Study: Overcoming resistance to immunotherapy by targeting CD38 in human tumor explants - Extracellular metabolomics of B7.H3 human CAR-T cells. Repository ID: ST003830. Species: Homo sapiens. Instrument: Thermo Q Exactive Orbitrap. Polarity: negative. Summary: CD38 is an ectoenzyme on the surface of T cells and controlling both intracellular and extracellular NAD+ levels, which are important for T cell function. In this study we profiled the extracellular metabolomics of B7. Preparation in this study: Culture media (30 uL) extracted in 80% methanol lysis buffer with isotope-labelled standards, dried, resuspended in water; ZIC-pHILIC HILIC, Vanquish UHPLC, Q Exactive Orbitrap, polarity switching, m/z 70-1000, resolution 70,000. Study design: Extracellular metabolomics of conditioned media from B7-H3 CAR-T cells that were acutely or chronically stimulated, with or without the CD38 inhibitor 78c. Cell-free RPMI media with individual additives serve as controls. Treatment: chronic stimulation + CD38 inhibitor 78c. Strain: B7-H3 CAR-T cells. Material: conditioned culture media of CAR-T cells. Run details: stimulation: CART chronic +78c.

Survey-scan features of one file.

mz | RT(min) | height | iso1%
315.136 | 1.73 | 2.7e5 | -
395.274 | 1.73 | 2.6e5 | -
251.201 | 1.75 | 6.0e5 | -
280.951 | 1.75 | 5.4e5 | -
325.147 | 1.75 | 4.7e5 | -
329.186 | 1.75 | 4.5e5 | -
345.243 | 1.75 | 3.8e5 | -
229.082 | 1.75 | 3.5e5 | -
136.051 | 1.75 | 3.4e5 | -
369.980 | 1.75 | 3.3e5 | -
370.127 | 1.75 | 3.2e5 | -
351.161 | 1.75 | 3.1e5 | -
255.339 | 1.75 | 2.9e5 | -
389.236 | 1.75 | 2.7e5 | -
269.211 | 1.77 | 2.0e6 | 23
309.152 | 1.77 | 1.9e6 | -
413.197 | 1.77 | 1.9e6 | 25
295.137 | 1.77 | 1.5e6 | -
343.227 | 1.77 | 9.1e5 | 30
313.147 | 1.77 | 4.3e5 | -
339.163 | 1.77 | 3.4e5 | -
375.275 | 1.77 | 3.3e5 | -
239.129 | 1.77 | 3.2e5 | -
209.085 | 1.77 | 3.1e5 | -
239.059 | 1.79 | 2.4e6 | -
337.053 | 1.79 | 1.8e6 | -
297.243 | 1.79 | 1.6e6 | 19
253.217 | 1.79 | 1.1e6 | 20
116.928 | 1.79 | 9.8e5 | -
335.222 | 1.79 | 8.2e5 | 24
319.227 | 1.79 | 6.5e5 | -
189.104 | 1.79 | 6.1e5 | -
257.175 | 1.79 | 6.1e5 | -
248.079 | 1.79 | 6.0e5 | -
361.238 | 1.79 | 5.3e5 | -
471.117 | 1.79 | 4.0e5 | -
293.212 | 1.79 | 3.7e5 | -
307.137 | 1.79 | 3.4e5 | -
133.066 | 1.79 | 3.4e5 | -
385.178 | 1.79 | 3.2e5 | -
